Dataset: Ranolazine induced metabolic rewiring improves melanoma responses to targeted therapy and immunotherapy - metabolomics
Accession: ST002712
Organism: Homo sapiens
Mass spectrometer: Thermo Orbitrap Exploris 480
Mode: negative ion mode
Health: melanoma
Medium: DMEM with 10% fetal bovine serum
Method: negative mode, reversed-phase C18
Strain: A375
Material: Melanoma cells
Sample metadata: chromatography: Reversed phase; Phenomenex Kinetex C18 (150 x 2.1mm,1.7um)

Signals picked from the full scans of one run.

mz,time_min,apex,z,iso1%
273.075,3.71,5.6e4,-,-
201.957,3.72,8.0e4,-,-
145.052,3.72,4.5e5,-,-
114.020,3.72,1.5e5,-,-
100.004,3.72,9.5e4,-,-
69.009,3.72,5.8e4,-,-
365.219,3.73,6.1e5,-,-
701.594,3.73,2.6e5,1,55
237.098,3.73,5.8e4,-,-
355.089,3.74,1.4e5,-,-
389.326,3.74,5.6e4,-,-
87.009,3.74,6.7e5,-,-
221.121,3.74,5.6e5,1,12
305.197,3.74,4.6e5,1,13
425.186,3.74,1.2e5,-,-
618.485,3.74,6.7e4,-,-
329.288,3.74,6.2e4,-,-
128.010,3.75,6.6e5,-,-
173.046,3.75,4.2e5,1,9
72.993,3.75,3.2e5,-,-
288.072,3.75,2.0e5,-,-
210.044,3.75,1.9e5,-,-
207.106,3.75,1.5e5,-,-
129.019,3.75,1.4e5,-,-
298.070,3.75,8.5e4,-,-
606.135,3.75,6.8e4,-,-
240.081,3.75,6.2e4,-,-
112.955,3.75,5.9e4,-,-
243.932,3.75,5.7e4,-,-
848.665,3.75,5.5e4,-,-
407.265,3.75,5.3e4,-,-
285.083,3.75,3.7e5,-,-
132.868,3.75,3.3e5,-,-
579.358,3.75,2.2e5,1,33
403.325,3.75,1.7e5,-,-
157.051,3.75,1.5e5,-,-
91.004,3.75,1.2e5,-,-
104.954,3.75,1.2e5,-,-
152.986,3.75,1.1e5,-,-
433.255,3.75,1.0e5,-,-
134.866,3.75,1.0e5,-,-
203.056,3.75,1.0e5,-,-
671.466,3.75,9.8e4,1,68
136.863,3.75,8.8e4,-,-
447.270,3.75,8.1e4,-,-
97.066,3.75,7.2e4,-,-
287.114,3.75,7.2e4,-,-
164.035,3.75,5.6e4,-,-
351.203,3.76,8.0e5,1,10
403.307,3.76,7.3e5,1,25
351.252,3.76,5.4e5,1,19
901.581,3.76,4.6e5,1,53
687.579,3.76,4.5e5,1,43
168.034,3.76,2.5e5,-,-
453.271,3.76,2.3e5,1,21
215.092,3.76,2.3e5,-,-
773.534,3.76,2.2e5,1,47
642.373,3.76,2.0e5,-,-
134.865,3.76,1.8e5,-,-
175.061,3.76,1.6e5,-,-
411.170,3.76,1.6e5,-,-
187.061,3.76,1.4e5,-,-
597.368,3.76,1.1e5,1,51
215.051,3.76,1.1e5,-,-
217.072,3.76,1.0e5,-,-
121.944,3.76,9.0e4,-,-
705.571,3.76,8.9e4,-,-
805.477,3.76,8.3e4,-,-
185.926,3.76,8.0e4,-,-
227.093,3.76,7.5e4,-,-
215.056,3.76,7.2e4,-,-
231.932,3.76,7.0e4,-,-
271.119,3.76,6.9e4,-,-
831.675,3.76,6.8e4,-,-
419.239,3.76,6.8e4,-,-
557.418,3.76,6.6e4,-,-
786.673,3.76,6.5e4,-,-
170.046,3.76,6.1e4,-,-
169.051,3.76,5.8e4,-,-
444.082,3.76,5.4e4,-,-
468.136,3.76,7.1e5,1,16
128.035,3.76,5.3e5,-,-
885.550,3.76,5.2e5,1,53
861.550,3.76,4.6e5,1,53
863.566,3.76,3.7e5,1,51
229.916,3.76,2.8e5,-,-
835.535,3.76,2.6e5,1,63
245.103,3.76,2.3e5,-,-
103.004,3.76,2.3e5,-,-
721.502,3.76,2.0e5,1,46
138.971,3.76,1.7e5,-,-
421.309,3.76,1.4e5,-,-
116.035,3.76,1.3e5,-,-
171.048,3.76,1.3e5,-,-
78.986,3.76,1.3e5,-,-
525.108,3.76,1.3e5,-,-
170.007,3.76,1.2e5,-,-
889.574,3.76,1.2e5,-,-
645.450,3.76,1.1e5,1,39
243.087,3.76,1.1e5,-,-
227.900,3.76,1.1e5,-,-
593.406,3.76,1.1e5,-,-
155.991,3.76,9.9e4,-,-
102.020,3.76,9.8e4,-,-
175.080,3.76,9.7e4,-,-
213.077,3.76,9.4e4,-,-
259.119,3.76,9.0e4,-,-
570.466,3.76,9.0e4,-,-
171.066,3.76,8.9e4,-,-
484.131,3.76,8.7e4,-,-
143.035,3.76,8.5e4,-,-
189.040,3.76,8.3e4,-,-
134.047,3.76,8.3e4,-,-
426.126,3.76,8.2e4,-,-
229.072,3.76,7.9e4,-,-
583.377,3.76,7.5e4,-,-
343.267,3.76,7.3e4,-,-
259.082,3.76,6.6e4,-,-
301.129,3.76,6.4e4,-,-
202.047,3.76,6.3e4,-,-
297.244,3.76,5.9e4,-,-
255.087,3.76,5.8e4,-,-
124.007,3.76,5.8e4,-,-
158.082,3.76,5.7e4,-,-
306.083,3.76,5.4e4,-,-
132.030,3.76,5.3e4,-,-
160.936,3.77,6.0e5,-,-
448.112,3.77,3.7e5,2,43
470.152,3.77,3.6e5,-,-
172.958,3.77,2.4e5,-,-
121.030,3.77,2.4e5,-,-
131.035,3.77,2.2e5,-,-
159.066,3.77,2.1e5,-,-
671.216,3.77,2.1e5,-,-
829.522,3.77,1.9e5,1,44
231.087,3.77,1.8e5,-,-
815.506,3.77,1.4e5,1,51
598.138,3.77,1.4e5,2,48
658.360,3.77,1.4e5,1,44
232.925,3.77,1.1e5,-,-
201.077,3.77,1.1e5,-,-
673.482,3.77,1.1e5,1,47
273.134,3.77,1.1e5,-,-
751.172,3.77,1.0e5,-,-
93.001,3.77,9.6e4,-,-
229.108,3.77,9.3e4,-,-
159.030,3.77,8.9e4,-,-
185.082,3.77,8.7e4,-,-
273.098,3.77,8.6e4,-,-
817.274,3.77,8.2e4,-,-
99.009,3.77,8.2e4,-,-
911.566,3.77,7.8e4,-,-
289.129,3.77,7.6e4,-,-
189.077,3.77,7.5e4,-,-
341.109,3.77,7.1e4,-,-
607.422,3.77,7.1e4,-,-
297.280,3.77,6.2e4,-,-
754.945,3.77,6.1e4,2,113
387.115,3.77,5.4e4,-,-
102.957,3.77,3.3e5,-,-
106.041,3.77,3.3e5,-,-
431.338,3.77,1.6e5,-,-
195.906,3.77,1.1e5,-,-
456.109,3.77,1.1e5,-,-
377.086,3.77,9.4e4,-,-
240.077,3.77,9.0e4,-,-
257.103,3.77,8.0e4,-,-
161.936,3.77,6.3e4,-,-
241.108,3.77,5.7e4,-,-
883.534,3.77,5.6e4,-,-
194.906,3.78,6.8e5,-,-
308.099,3.78,5.6e5,1,11
299.099,3.78,2.7e5,-,-
100.934,3.78,2.3e5,-,-
445.354,3.78,1.9e5,-,-
478.294,3.78,1.8e5,-,-
208.935,3.78,1.5e5,-,-
227.401,3.78,1.3e5,-,-
757.915,3.78,1.3e5,2,62
144.923,3.78,1.1e5,-,-
272.883,3.78,1.1e5,-,-
761.954,3.78,1.1e5,2,75
775.952,3.78,1.0e5,2,82
452.278,3.78,9.5e4,-,-
720.915,3.78,9.0e4,2,101
189.059,3.78,7.8e4,-,-
286.912,3.78,7.2e4,-,-
657.392,3.78,5.9e4,-,-
210.932,3.78,5.7e4,-,-
436.283,3.78,8.0e5,1,22
155.002,3.78,5.7e5,-,-
173.082,3.78,1.6e5,-,-
480.652,3.78,1.2e5,-,-
958.517,3.78,8.0e4,2,158
243.124,3.78,5.6e4,-,-
146.966,3.78,6.1e5,-,-
180.924,3.78,5.9e5,-,-
123.902,3.78,4.3e5,-,-
182.922,3.78,2.7e5,-,-
75.009,3.78,1.9e5,-,-
187.098,3.78,1.7e5,-,-
223.799,3.78,1.1e5,-,-
213.017,3.78,5.7e4,-,-
482.255,3.79,1.8e5,2,52
125.900,3.79,1.5e5,-,-
398.951,3.79,1.3e5,-,-
248.960,3.79,1.2e5,-,-
184.919,3.79,9.4e4,-,-
221.801,3.79,8.3e4,-,-
201.113,3.79,7.5e4,-,-
127.897,3.79,6.8e4,-,-
320.935,3.79,6.2e4,-,-
214.833,3.79,5.9e4,-,-
334.951,3.79,5.6e4,-,-
276.992,3.79,5.7e5,-,-
358.995,3.79,5.0e5,-,-
344.979,3.79,3.7e5,-,-
262.976,3.79,3.4e5,-,-
129.976,3.79,3.3e5,-,-
440.998,3.79,2.6e5,-,-
426.982,3.79,2.6e5,-,-
194.989,3.79,2.4e5,-,-
171.958,3.79,2.3e5,-,-
508.985,3.79,2.2e5,-,-
330.964,3.79,2.2e5,-,-
412.967,3.79,2.0e5,-,-
494.970,3.79,2.0e5,-,-
480.954,3.79,1.6e5,-,-
180.973,3.79,7.9e4,-,-
209.004,3.80,5.9e5,1,6
373.010,3.80,4.8e5,-,-
387.026,3.80,3.3e5,-,-
156.991,3.80,2.6e5,-,-
455.014,3.80,1.8e5,-,-
234.976,3.80,1.3e5,-,-
523.001,3.80,1.3e5,-,-
173.956,3.80,1.1e5,-,-
179.056,3.80,9.8e4,-,-
157.012,3.80,8.3e4,-,-
124.002,3.80,5.6e4,-,-
262.093,3.80,5.6e4,-,-
115.040,3.80,2.8e5,-,-
168.003,3.80,1.7e5,-,-
174.002,3.80,7.7e4,-,-
142.975,3.80,6.8e4,-,-
89.024,3.81,7.5e5,-,-
157.087,3.81,2.0e5,-,-
145.051,3.81,2.2e5,-,-
73.030,3.81,1.9e5,-,-
118.924,3.81,1.8e5,-,-
199.897,3.81,1.4e5,-,-
160.936,3.81,1.0e5,-,-
243.160,3.81,7.7e4,-,-
229.145,3.81,5.9e4,-,-
196.902,3.82,7.4e5,-,-
96.960,3.82,6.9e5,-,-
276.875,3.82,3.2e5,-,-
171.103,3.82,2.3e5,-,-
272.883,3.82,2.2e5,-,-
274.879,3.82,1.6e5,-,-
116.934,3.82,1.4e5,-,-
197.902,3.82,1.0e5,-,-
501.665,3.82,9.5e4,2,52
242.176,3.82,7.6e4,-,-
119.947,3.82,7.6e4,-,-
147.947,3.82,7.5e4,-,-
210.930,3.82,6.0e4,-,-
277.874,3.82,5.5e4,-,-
176.949,3.82,2.0e5,-,-
98.972,3.82,1.5e5,-,-
275.054,3.82,1.2e5,-,-
514.673,3.82,1.1e5,2,53
174.954,3.82,7.8e4,-,-
212.926,3.82,7.3e4,-,-
162.931,3.82,5.6e4,-,-
106.041,3.83,2.8e5,-,-
119.035,3.83,1.6e5,-,-
127.040,3.83,1.1e5,-,-
285.207,3.83,7.5e4,-,-
236.916,3.83,7.4e4,-,-
199.134,3.83,5.7e4,-,-
114.936,3.83,4.2e5,-,-
116.934,3.83,2.0e5,-,-
245.103,3.83,1.1e5,-,-
96.976,3.83,1.0e5,-,-
213.150,3.83,8.6e4,-,-
156.997,3.83,7.8e4,-,-
299.223,3.83,5.9e4,-,-
204.904,3.83,5.7e4,-,-
161.046,3.83,2.7e5,-,-
219.087,3.83,1.2e5,-,-
130.931,3.83,6.2e4,-,-
221.067,3.83,6.0e4,-,-
311.169,3.83,5.4e4,-,-
239.078,3.84,7.2e5,-,-
143.108,3.84,2.0e5,-,-
273.098,3.84,7.2e4,-,-
227.165,3.84,5.7e4,-,-
203.093,3.84,5.7e4,-,-
205.072,3.84,6.0e4,-,-
88.988,3.85,1.3e5,-,-
271.228,3.85,1.5e5,1,17
85.030,3.85,9.2e4,-,-
78.959,3.86,1.1e5,-,-
165.019,3.86,6.6e4,-,-
94.981,3.88,3.7e5,-,-
99.006,3.88,3.2e5,-,-
227.401,3.88,6.2e4,-,-
96.970,3.88,6.0e5,-,-
222.937,3.89,5.7e4,-,-
136.892,3.89,2.7e5,-,-
299.045,3.89,6.0e4,-,-
328.984,3.90,7.0e4,-,-
220.914,3.90,7.8e4,-,-
94.981,3.91,4.1e5,-,-
127.001,3.92,4.3e5,-,-
85.029,3.92,7.7e4,-,-
178.973,3.92,7.5e4,-,-
117.929,3.92,3.7e5,-,-
118.927,3.92,9.6e4,-,-
176.895,3.93,7.6e4,-,-
417.156,3.94,1.1e5,1,28
282.958,3.94,7.4e4,-,-
195.906,3.96,4.8e5,1,10
272.883,3.96,3.8e5,-,-
192.911,3.96,1.7e5,-,-
135.895,3.96,9.8e4,-,-
113.024,3.96,8.5e4,-,-
85.030,3.96,8.2e4,-,-
114.934,3.96,1.8e5,-,-
127.040,3.96,8.5e4,-,-
227.400,3.96,6.7e4,-,-
161.100,3.97,7.2e4,-,-
113.024,3.98,1.1e5,-,-
273.883,3.98,8.2e4,-,-
161.046,3.99,2.4e5,-,-
216.854,3.99,7.9e4,-,-
106.041,3.99,2.3e5,-,-
162.893,4.01,3.1e5,-,-
160.893,4.02,2.1e5,-,-
162.893,4.03,3.4e5,-,-
94.981,4.05,4.6e5,-,-
162.893,4.05,3.6e5,-,-
127.001,4.05,3.8e5,-,-
87.009,4.05,1.7e5,-,-
113.024,4.05,9.1e4,-,-
99.009,4.05,7.0e4,-,-
160.893,4.06,2.6e5,-,-
158.893,4.06,1.4e5,-,-
162.893,4.07,3.9e5,-,-
161.046,4.08,2.0e5,-,-
129.019,4.08,8.1e4,-,-
89.024,4.08,5.5e5,-,-
106.041,4.08,3.1e5,-,-
227.401,4.09,5.7e4,-,-
98.025,4.10,1.2e5,-,-
188.939,4.10,5.6e4,-,-
99.007,4.11,4.0e5,-,-
134.895,4.12,3.2e5,-,-
158.893,4.12,1.6e5,-,-
376.907,4.12,8.3e4,-,-
204.971,4.12,2.9e5,-,-
270.942,4.12,1.6e5,-,-
458.910,4.12,7.3e4,-,-
328.984,4.12,6.8e4,-,-
368.977,4.12,6.6e4,-,-
434.949,4.12,6.2e4,-,-
181.009,4.13,2.4e5,-,-
99.006,4.13,5.1e5,1,3
160.893,4.13,3.1e5,-,-
161.894,4.13,1.8e5,-,-
232.966,4.13,1.4e5,-,-
176.984,4.13,1.3e5,-,-
352.945,4.13,1.2e5,-,-
223.020,4.13,8.0e4,-,-
338.930,4.13,6.0e4,-,-
314.969,4.13,5.7e4,-,-
256.927,4.13,5.5e4,-,-
106.041,4.14,3.7e5,-,-
112.986,4.14,3.1e5,-,-
84.991,4.14,2.3e5,-,-
246.981,4.14,2.0e5,-,-
392.938,4.14,8.3e4,-,-
166.994,4.14,1.6e5,-,-
100.986,4.14,1.4e5,-,-
310.935,4.14,1.2e5,-,-
113.024,4.14,1.0e5,-,-
228.932,4.14,9.6e4,-,-
190.955,4.14,9.5e4,-,-
416.899,4.14,5.9e4,-,-
286.974,4.14,1.3e5,-,-
162.960,4.14,1.1e5,-,-
227.399,4.14,6.6e4,-,-
272.958,4.15,8.3e4,-,-
182.989,4.15,6.6e4,-,-
160.893,4.17,3.3e5,-,-
85.029,4.17,7.3e4,-,-
134.895,4.17,3.0e5,-,-
158.893,4.17,1.8e5,-,-
129.019,4.17,7.4e4,-,-
